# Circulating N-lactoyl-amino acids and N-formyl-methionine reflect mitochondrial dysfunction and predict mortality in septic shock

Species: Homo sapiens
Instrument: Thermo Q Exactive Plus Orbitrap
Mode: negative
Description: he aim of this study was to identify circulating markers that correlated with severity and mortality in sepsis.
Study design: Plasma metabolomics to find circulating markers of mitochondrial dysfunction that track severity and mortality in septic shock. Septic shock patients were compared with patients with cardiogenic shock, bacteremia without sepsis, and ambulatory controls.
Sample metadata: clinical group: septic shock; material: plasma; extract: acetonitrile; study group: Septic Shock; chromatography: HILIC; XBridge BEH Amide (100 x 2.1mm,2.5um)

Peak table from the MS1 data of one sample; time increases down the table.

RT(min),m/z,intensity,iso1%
6.89,103.004,6.0e4,-
6.89,191.110,5.3e4,-
6.89,195.562,5.1e4,-
6.89,126.905,4.9e4,-
6.89,223.082,3.7e4,-
6.91,101.061,9.7e5,-
6.91,147.030,5.9e5,5
6.91,261.073,1.3e5,-
6.91,448.989,8.7e4,-
6.91,190.931,7.4e4,-
6.91,283.264,7.1e4,-
6.91,144.976,5.5e4,-
6.91,114.936,4.5e4,-
6.91,248.023,4.4e4,-
6.91,555.010,3.9e4,-
6.93,342.000,7.6e5,10
6.93,94.981,3.3e5,-
6.93,247.057,1.3e5,-
6.93,196.976,1.1e5,-
6.93,221.067,9.8e4,-
6.93,142.996,9.5e4,-
6.93,74.025,9.0e4,-
6.93,455.007,7.7e4,-
6.93,335.035,6.6e4,-
6.93,521.035,6.0e4,-
6.93,162.049,4.4e4,-
6.93,335.158,4.2e4,-
6.93,300.005,3.7e4,-
6.93,282.949,3.5e4,-
6.95,85.005,3.0e5,-
6.95,293.135,1.5e5,-
6.95,439.032,1.3e5,-
6.95,299.156,8.1e4,-
6.95,368.986,5.6e4,-
6.95,702.197,5.6e4,69
6.95,164.978,4.6e4,-
6.95,470.971,4.5e4,-
6.95,229.046,4.2e4,-
6.95,476.989,3.8e4,-
6.97,296.038,1.9e5,-
6.97,345.015,6.7e4,-
6.97,256.236,3.6e4,-
7.00,181.010,5.3e5,-
7.00,165.019,2.4e5,10
7.00,253.032,1.9e5,-
7.00,165.040,1.7e5,-
7.00,137.036,1.0e5,-
7.00,105.047,6.0e4,-
7.00,191.107,5.5e4,-
7.00,177.040,5.0e4,-
7.00,513.135,3.7e4,-
7.02,135.030,4.3e5,-
7.02,344.005,2.5e5,-
7.02,204.971,1.9e5,-
7.02,373.003,5.9e4,-
7.02,104.036,5.5e4,-
7.02,270.943,5.0e4,-
7.02,352.946,3.9e4,-
7.04,246.981,2.9e5,6
7.04,307.151,1.4e5,-
7.04,174.041,1.3e5,-
7.04,770.207,1.2e5,58
7.04,328.985,1.0e5,-
7.04,286.974,9.8e4,-
7.04,313.172,8.1e4,-
7.04,558.475,8.0e4,-
7.04,200.945,5.7e4,-
7.06,120.012,2.6e5,-
7.06,151.984,6.2e4,-
7.06,240.015,4.3e4,-
7.08,260.999,1.8e5,-
7.08,410.987,4.4e4,-
7.08,368.975,4.1e4,-
7.08,74.007,3.8e4,-
7.10,320.062,5.3e5,13
7.10,302.052,1.7e5,-
7.10,300.991,4.9e4,-
7.10,503.162,4.4e4,-
7.12,349.089,5.5e4,-
7.14,418.111,5.0e4,-
7.14,141.023,4.6e4,-
7.16,202.120,5.2e4,-
7.16,849.207,4.5e4,105
7.18,221.060,5.8e5,8
7.18,722.708,3.4e5,91
7.18,838.216,2.1e5,66
7.18,603.815,1.1e5,73
7.18,700.713,8.3e4,68
7.18,733.699,6.6e4,58
7.18,243.042,6.1e4,-
7.18,182.989,4.8e4,-
7.18,558.810,4.8e4,-
7.18,418.605,3.8e4,-
7.25,368.059,5.8e4,-
7.25,140.012,3.5e4,-
7.29,906.227,2.7e5,87
7.29,917.217,7.0e4,78
7.29,452.610,4.9e4,-
7.29,487.115,4.6e4,-
7.29,452.860,3.4e4,-
